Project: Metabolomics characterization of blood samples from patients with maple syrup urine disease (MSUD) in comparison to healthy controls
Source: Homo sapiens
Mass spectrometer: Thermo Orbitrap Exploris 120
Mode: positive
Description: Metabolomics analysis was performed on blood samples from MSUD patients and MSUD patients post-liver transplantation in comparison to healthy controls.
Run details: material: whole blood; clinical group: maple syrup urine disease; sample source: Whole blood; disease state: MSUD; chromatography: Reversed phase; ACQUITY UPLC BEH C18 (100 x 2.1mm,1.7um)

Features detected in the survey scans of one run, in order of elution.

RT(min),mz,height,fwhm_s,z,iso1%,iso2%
1.59,100.011,4.7e5,4,-,-,-
1.59,476.170,4.5e5,2,-,-,-
1.59,82.537,4.4e5,3,-,-,-
1.59,248.095,3.9e5,1,-,-,-
1.59,290.123,3.4e5,2,-,-,-
1.59,478.186,3.3e5,2,-,-,-
1.59,569.016,2.7e5,2,-,-,-
1.59,747.912,2.4e5,1,-,-,-
1.59,362.156,2.4e5,1,-,-,-
1.59,229.658,2.4e5,1,-,-,-
1.59,89.507,2.0e5,2,-,-,-
1.60,111.020,1.4e6,2,-,-,-
1.60,159.092,6.3e5,1,-,-,-
1.60,487.149,5.5e5,2,-,-,-
1.60,146.060,5.5e5,1,-,-,-
1.60,206.094,4.5e5,1,-,-,-
1.60,727.406,3.6e5,1,-,-,-
1.60,930.883,3.3e5,1,-,-,-
1.60,267.134,3.1e5,1,-,-,-
1.60,258.133,3.0e5,2,-,-,-
1.60,291.123,2.7e5,1,-,-,-
1.60,952.188,1.3e6,1,1,64,-
1.60,98.512,8.6e5,2,-,-,-
1.60,778.065,6.8e5,1,-,-,-
1.60,112.018,6.3e5,2,-,-,-
1.60,263.139,5.1e5,1,-,-,-
1.60,748.415,5.0e5,2,2,48,-
1.60,775.607,4.9e5,1,-,-,-
1.60,769.426,4.9e5,1,-,-,-
1.60,855.045,4.6e5,1,-,-,-
1.60,846.168,4.6e5,1,-,-,-
1.60,506.180,4.4e5,2,-,-,-
1.60,660.365,4.2e5,2,-,-,-
1.60,705.474,3.8e5,1,-,-,-
1.60,110.020,3.3e5,3,-,-,-
1.60,855.870,3.2e5,2,-,-,-
1.60,95.275,3.1e5,1,-,-,-
1.60,490.185,3.0e5,1,-,-,-
1.60,747.847,2.9e5,1,-,-,-
1.60,930.383,2.3e5,1,3,132,-
1.60,711.057,2.3e5,1,-,-,-
1.60,775.425,2.3e5,2,-,-,-
1.60,94.045,2.3e5,1,-,-,-
1.60,747.701,2.2e5,2,3,149,-
1.60,794.067,2.2e5,2,-,-,-
1.60,853.168,1.8e5,1,-,-,-
1.60,852.967,1.8e5,1,-,-,-
1.60,713.058,1.7e5,2,-,-,-
1.60,773.064,1.6e5,2,-,-,-
1.61,412.146,1.3e6,1,2,41,-
1.61,247.144,1.2e6,1,-,-,-
1.61,245.186,1.1e6,1,-,-,-
1.61,780.157,8.9e5,1,-,-,-
1.61,377.734,8.2e5,1,-,-,-
1.61,772.369,7.3e5,1,3,147,-
1.61,660.288,6.4e5,1,-,-,-
1.61,769.060,6.4e5,1,-,-,-
1.61,855.189,5.9e5,1,-,-,-
1.61,927.042,5.9e5,1,-,-,-
1.61,421.150,5.8e5,1,-,-,-
1.61,574.060,5.8e5,1,-,-,-
1.61,654.492,5.7e5,2,-,-,-
1.61,574.311,5.6e5,1,-,-,-
1.61,772.871,5.6e5,1,-,-,-
1.61,545.554,5.5e5,1,-,-,-
1.61,926.842,5.4e5,1,-,-,-
1.61,86.624,5.4e5,1,-,-,-
1.61,775.518,5.4e5,1,-,-,-
1.61,713.225,5.3e5,2,-,-,-
1.61,748.291,5.1e5,1,-,-,-
1.61,748.165,5.1e5,1,2,65,-
1.61,545.303,5.0e5,1,-,-,-
1.61,79.424,4.9e5,1,-,-,-
1.61,655.512,4.9e5,1,-,-,-
1.61,769.334,4.8e5,1,-,-,-
1.61,856.970,4.8e5,1,-,-,-
1.61,855.332,4.8e5,1,3,130,-
1.61,727.979,4.6e5,1,-,-,-
1.61,79.396,4.5e5,1,-,-,-
1.61,926.641,4.5e5,1,-,-,-
1.61,709.974,4.1e5,1,-,-,-
1.61,612.982,4.1e5,1,-,-,-
1.61,774.514,4.0e5,1,-,-,-
1.61,86.604,4.0e5,1,-,-,-
1.61,710.892,3.9e5,1,-,-,-
1.61,711.140,3.8e5,1,-,-,-
1.61,727.811,3.8e5,1,-,-,-
1.61,79.433,3.7e5,1,-,-,-
1.61,654.365,3.6e5,2,-,-,-
1.61,654.616,3.6e5,2,-,-,-
1.61,399.156,3.6e5,1,-,-,-
1.61,774.333,3.6e5,1,1,70,-
1.61,708.640,3.5e5,1,-,-,-
1.61,713.141,3.4e5,1,3,204,-
1.61,774.244,3.4e5,1,-,-,-
1.61,414.152,3.4e5,1,-,-,-
1.61,331.715,3.4e5,1,-,-,-
1.61,778.156,3.3e5,1,-,-,-
1.61,773.204,3.1e5,1,-,-,-
1.61,712.141,3.0e5,1,-,-,-
1.61,86.644,3.0e5,1,-,-,-
1.61,785.436,3.0e5,1,-,-,-
1.61,783.248,2.7e5,1,-,-,-
1.61,778.429,2.7e5,1,-,-,-
1.61,777.972,2.6e5,2,-,-,-
1.61,726.735,2.6e5,1,-,-,-
1.61,436.174,2.4e5,2,-,-,-
1.61,708.556,2.2e5,1,-,-,-
1.61,612.552,2.2e5,1,-,-,-
1.61,769.517,2.0e5,1,-,-,-
1.61,727.896,2.0e5,1,-,-,-
1.61,952.078,2.0e5,2,-,-,-
1.61,655.360,1.9e5,1,-,-,-
1.61,853.072,1.7e5,2,-,-,-
1.61,857.972,1.3e6,1,-,-,-
1.61,694.980,1.3e6,1,-,-,-
1.61,660.211,1.2e6,1,-,-,-
1.61,772.536,9.6e5,2,-,-,-
1.61,705.140,9.2e5,1,-,-,-
1.61,793.976,8.5e5,1,-,-,-
1.61,612.767,8.4e5,1,-,-,-
1.61,769.152,8.4e5,1,-,-,-
1.61,612.695,7.9e5,1,-,-,-
1.61,705.307,7.6e5,1,-,-,-
1.61,705.056,7.1e5,1,3,121,-
1.61,612.909,7.1e5,1,-,-,-
1.61,651.053,6.8e5,1,-,-,-
1.61,695.105,6.5e5,1,-,-,-
1.61,79.405,6.5e5,1,-,-,-
1.61,545.805,6.3e5,1,-,-,-
1.61,79.415,6.3e5,1,-,-,-
1.61,612.623,6.2e5,1,-,-,-
1.61,705.223,6.0e5,2,-,-,-
1.61,86.614,5.8e5,1,-,-,-
1.61,794.119,5.6e5,1,-,-,-
1.61,612.838,5.5e5,2,-,-,-
1.61,687.726,5.4e5,1,-,-,-
1.61,695.230,5.3e5,2,-,-,-
1.61,617.871,5.1e5,3,-,-,-
1.61,73.306,4.8e5,1,-,-,-
1.61,794.263,4.8e5,2,-,-,-
1.61,845.966,4.6e5,1,-,-,-
1.61,769.243,4.5e5,2,-,-,-
1.61,748.540,4.4e5,1,-,-,-
1.61,73.314,4.4e5,1,-,-,-
1.61,86.634,4.3e5,1,-,-,-
1.61,73.323,4.3e5,1,-,-,-
1.61,846.067,4.2e5,1,-,-,-
1.61,709.889,4.2e5,1,-,-,-
1.61,651.206,4.0e5,1,-,-,-
1.61,617.648,4.0e5,1,-,-,-
1.61,650.899,4.0e5,1,-,-,-
1.61,778.336,3.8e5,1,-,-,-
1.61,793.832,3.6e5,1,3,104,-
1.61,785.686,3.6e5,1,-,-,-
1.61,79.387,3.4e5,1,-,-,-
1.61,73.297,3.0e5,1,-,-,-
1.61,611.312,3.0e5,1,-,-,-
1.61,86.594,3.0e5,1,-,-,-
1.61,73.331,2.9e5,1,-,-,-
1.61,728.062,2.9e5,1,-,-,-
1.61,681.536,2.7e5,1,-,-,-
1.61,286.641,2.6e5,1,-,-,-
1.61,774.150,2.5e5,1,-,-,-
1.61,785.832,2.5e5,2,-,-,-
1.61,687.978,2.4e5,2,-,-,-
1.61,711.224,2.3e5,1,-,-,-
1.61,79.442,2.3e5,1,-,-,-
1.61,855.571,2.0e5,1,2,124,-
1.61,694.854,6.2e5,4,2,66,-
1.61,794.406,2.5e5,3,-,-,-
1.63,753.673,1.2e5,1,-,-,-
1.64,881.856,2.5e5,2,-,-,-
1.65,429.202,7.9e5,2,2,39,-
1.65,428.176,7.3e5,4,2,41,-
1.65,241.204,4.5e5,2,-,-,-
1.65,100.011,3.9e5,5,-,-,-
1.65,450.208,3.7e5,1,-,-,-
1.65,433.169,2.9e5,1,-,-,-
1.65,90.526,1.3e6,3,-,-,-
1.65,181.072,1.1e6,1,-,-,-
1.65,464.206,1.1e6,2,-,-,-
1.65,904.774,1.0e6,3,-,-,-
1.65,308.091,9.9e5,3,-,-,-
1.65,904.851,9.0e5,2,-,-,-
1.65,446.195,8.4e5,2,1,30,-
1.65,520.233,8.1e5,3,-,-,-
1.65,501.201,7.6e5,1,-,-,-
1.65,172.097,6.7e5,1,-,-,-
1.65,881.757,6.3e5,3,-,-,-
1.65,536.228,5.5e5,1,-,-,-
1.65,840.648,5.5e5,2,-,-,-
1.65,506.217,5.3e5,2,-,-,-
1.65,478.185,4.9e5,2,-,-,-
1.65,192.069,4.4e5,2,-,-,-
1.65,347.124,4.4e5,2,-,-,-
1.65,94.045,4.3e5,6,-,-,-
1.65,450.171,4.1e5,2,-,-,-
1.65,227.175,3.6e5,3,-,-,-
1.65,470.760,3.5e5,2,-,-,-
